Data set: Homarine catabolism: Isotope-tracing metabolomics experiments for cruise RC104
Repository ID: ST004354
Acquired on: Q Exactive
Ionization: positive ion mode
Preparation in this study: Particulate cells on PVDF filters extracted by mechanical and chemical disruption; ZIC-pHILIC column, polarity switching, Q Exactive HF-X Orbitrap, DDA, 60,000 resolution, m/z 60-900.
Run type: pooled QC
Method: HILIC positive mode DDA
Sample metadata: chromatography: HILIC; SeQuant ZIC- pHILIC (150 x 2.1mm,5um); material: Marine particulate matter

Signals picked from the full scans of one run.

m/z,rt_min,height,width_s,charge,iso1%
324.216,8.65,8.5e3,11,-,-
182.154,8.65,8.3e3,8,-,-
120.066,8.65,8.3e3,16,-,-
113.048,8.65,8.3e3,11,-,-
140.037,8.67,2.6e4,29,-,-
142.640,8.67,1.1e4,12,-,-
356.191,8.67,1.1e4,48,-,-
186.185,8.67,9.7e3,31,-,-
192.175,8.67,9.4e3,54,-,-
133.097,8.67,9.4e3,13,-,-
151.096,8.67,8.2e3,30,-,-
100.040,8.70,4.0e4,23,-,-
176.992,8.70,1.6e4,25,-,-
84.081,8.70,1.3e4,28,-,-
267.155,8.70,7.7e3,38,-,-
186.112,8.70,7.7e3,39,-,-
270.148,8.70,7.6e3,21,-,-
245.095,8.72,1.8e4,35,-,-
158.986,8.72,1.1e4,50,-,-
143.525,8.72,1.0e4,12,-,-
213.094,8.72,9.8e3,12,-,-
198.974,8.72,9.5e3,17,-,-
113.054,8.72,8.0e3,16,-,-
170.117,8.74,2.6e4,24,-,-
185.092,8.74,1.7e4,16,-,-
206.138,8.74,1.4e4,19,-,-
193.133,8.74,9.9e3,81,-,-
196.080,8.74,9.4e3,40,-,-
176.092,8.76,3.9e4,20,-,-
229.978,8.76,2.7e4,54,-,-
157.028,8.76,1.5e4,55,-,-
178.998,8.76,1.3e4,25,-,-
159.065,8.76,1.2e4,14,-,-
164.981,8.76,9.5e3,40,-,-
99.092,8.76,7.9e3,17,-,-
136.021,8.76,7.8e3,13,-,-
200.980,8.79,1.1e4,20,-,-
336.325,8.79,1.1e4,47,-,-
144.138,8.79,9.3e3,107,-,-
186.076,8.79,8.8e3,37,-,-
62.982,8.79,8.0e3,26,-,-
261.039,8.80,2.3e4,76,-,-
154.057,8.80,1.5e4,17,-,-
172.097,8.80,1.2e4,65,-,-
95.049,8.80,1.2e4,13,-,-
185.077,8.80,9.3e3,32,-,-
212.074,8.80,9.1e3,41,-,-
355.368,8.80,8.5e3,43,-,-
84.058,8.83,2.9e4,5,-,-
228.981,8.83,2.1e4,50,-,-
290.859,8.83,1.7e4,39,-,-
188.128,8.83,1.6e4,17,-,-
83.066,8.83,1.1e4,28,-,-
238.093,8.83,1.0e4,40,-,-
244.118,8.85,1.8e4,83,-,-
256.079,8.85,1.0e4,9,-,-
200.128,8.85,7.6e3,19,-,-
174.038,8.87,5.0e4,17,-,-
135.030,8.87,2.5e4,17,-,-
153.041,8.87,1.9e4,22,-,-
110.035,8.87,1.6e4,17,-,-
182.078,8.87,1.5e4,18,-,-
204.964,8.87,1.2e4,50,-,-
163.109,8.87,1.1e4,20,-,-
213.093,8.87,9.9e3,13,-,-
324.216,8.87,9.3e3,23,-,-
346.785,8.87,9.1e3,24,-,-
229.199,8.87,8.6e3,65,-,-
180.073,8.87,8.2e3,9,-,-
182.023,8.89,4.9e4,100,-,-
237.146,8.89,3.2e4,22,-,-
288.861,8.89,2.0e4,54,-,-
265.138,8.89,1.8e4,10,-,-
239.159,8.89,1.7e4,13,-,-
340.122,8.89,1.4e4,19,-,-
110.071,8.89,9.0e3,64,-,-
155.060,8.89,8.6e3,7,-,-
347.886,8.89,8.3e3,26,-,-
243.958,8.91,3.7e4,53,-,-
241.960,8.91,3.6e4,57,-,-
197.039,8.91,2.7e4,55,-,-
318.112,8.91,2.4e4,63,-,-
165.064,8.91,2.3e4,34,-,-
186.042,8.91,1.7e4,50,-,-
217.107,8.91,1.3e4,18,-,-
183.062,8.91,1.2e4,21,-,-
195.123,8.91,1.2e4,50,-,-
240.162,8.91,1.1e4,25,-,-
179.085,8.91,1.1e4,18,-,-
222.112,8.91,1.1e4,99,-,-
198.112,8.91,1.1e4,36,-,-
228.080,8.91,1.0e4,19,-,-
190.089,8.91,9.5e3,12,-,-
184.133,8.91,8.1e3,15,-,-
213.126,8.91,7.9e3,14,-,-
131.162,8.91,7.7e3,9,-,-
199.037,8.94,2.9e4,35,-,-
187.144,8.94,1.7e4,106,-,-
228.984,8.94,1.3e4,53,-,-
241.159,8.94,1.2e4,17,-,-
102.536,8.94,9.0e3,27,-,-
358.200,8.94,8.0e3,24,-,-
244.944,8.94,7.6e3,22,-,-
122.031,8.96,3.8e4,16,-,-
84.058,8.96,3.2e4,27,-,-
167.068,8.96,2.8e4,46,-,-
126.041,8.96,1.8e4,43,-,-
143.011,8.96,1.5e4,84,-,-
215.088,8.96,1.2e4,23,-,-
181.048,8.96,8.1e3,28,-,-
423.014,8.98,2.4e4,35,-,-
173.092,8.98,1.7e4,19,-,-
167.054,8.98,1.0e4,9,-,-
242.946,8.98,8.8e3,13,-,-
166.071,9.00,2.9e4,69,-,-
171.076,9.00,1.5e4,16,-,-
163.033,9.00,1.5e4,31,-,-
112.100,9.00,1.1e4,25,-,-
83.056,9.00,1.0e4,6,-,-
137.984,9.00,1.0e4,31,-,-
109.101,9.00,9.8e3,54,-,-
427.010,9.00,9.8e3,31,-,-
311.937,9.00,9.1e3,17,-,-
94.053,9.00,9.1e3,34,-,-
130.050,9.02,4.6e4,23,-,-
159.076,9.02,2.3e4,51,-,-
184.044,9.02,1.7e4,51,-,-
183.028,9.02,1.5e4,49,-,-
155.982,9.02,8.9e3,20,-,-
202.931,9.02,8.5e3,62,-,-
186.954,9.04,3.1e4,53,-,-
184.956,9.04,2.6e4,54,-,-
172.152,9.04,1.2e4,108,-,-
285.970,9.04,1.1e4,25,-,-
283.973,9.04,7.7e3,11,-,-
140.021,9.06,3.0e4,81,-,-
159.157,9.06,2.7e4,35,-,-
425.012,9.06,1.9e4,37,-,-
124.037,9.06,1.8e4,65,-,-
225.020,9.06,1.0e4,43,-,-
269.010,9.06,8.0e3,21,-,-
392.287,9.06,7.9e3,56,-,-
197.008,9.09,2.5e4,33,-,-
226.946,9.09,1.3e4,35,-,-
213.094,9.09,1.1e4,19,-,-
239.021,9.09,1.0e4,20,-,-
130.106,9.09,8.8e3,16,-,-
314.997,9.09,7.9e3,31,-,-
189.160,9.11,2.3e4,24,-,-
144.078,9.11,1.5e4,12,-,-
199.041,9.11,1.2e4,40,-,-
138.027,9.11,1.1e4,54,-,-
137.107,9.11,1.0e4,86,-,-
313.143,9.11,9.2e3,70,-,-
101.079,9.11,7.7e3,43,-,-
313.000,9.14,2.1e4,33,-,-
168.065,9.14,1.1e4,46,-,-
198.079,9.14,8.8e3,18,-,-
188.164,9.14,7.9e3,17,-,-
161.092,9.16,4.9e4,33,-,-
228.134,9.16,3.7e4,15,-,-
358.269,9.16,3.4e4,22,1,20
125.044,9.16,1.9e4,54,-,-
226.118,9.16,8.7e3,11,-,-
228.207,9.16,8.4e3,48,-,-
161.096,9.18,2.1e4,56,-,-
116.002,9.18,1.2e4,70,-,-
120.066,9.18,8.4e3,33,-,-
83.015,9.21,8.1e3,66,-,-
164.092,9.25,1.4e4,38,-,-
115.060,9.25,1.3e4,17,-,-
131.081,9.25,9.5e3,43,-,-
153.090,9.25,8.9e3,11,-,-
198.124,9.27,3.3e4,22,-,-
154.134,9.27,1.1e4,28,-,-
140.997,9.27,9.8e3,92,-,-
142.054,9.30,2.3e4,66,-,-
241.954,9.30,1.1e4,48,-,-
121.040,9.30,1.1e4,43,-,-
84.012,9.30,1.0e4,58,-,-
196.932,9.30,9.7e3,13,-,-
260.197,9.30,8.6e3,44,-,-
80.948,9.32,1.2e4,52,-,-
244.912,9.32,1.0e4,30,-,-
160.133,9.32,1.0e4,32,-,-
355.368,9.32,7.7e3,10,-,-
156.078,9.34,3.3e4,16,-,-
237.959,9.34,2.3e4,38,-,-
133.063,9.34,1.2e4,7,-,-
800.965,9.34,1.1e4,26,-,-
224.095,9.34,1.1e4,26,-,-
168.060,9.34,8.4e3,16,-,-
110.084,9.36,1.6e4,15,-,-
288.203,9.39,1.1e4,37,-,-
196.064,9.39,1.1e4,12,-,-
240.023,9.39,8.3e3,32,-,-
214.943,9.39,7.6e3,10,-,-
109.076,9.41,2.4e4,23,-,-
185.033,9.41,1.3e4,53,-,-
259.033,9.41,1.3e4,47,-,-
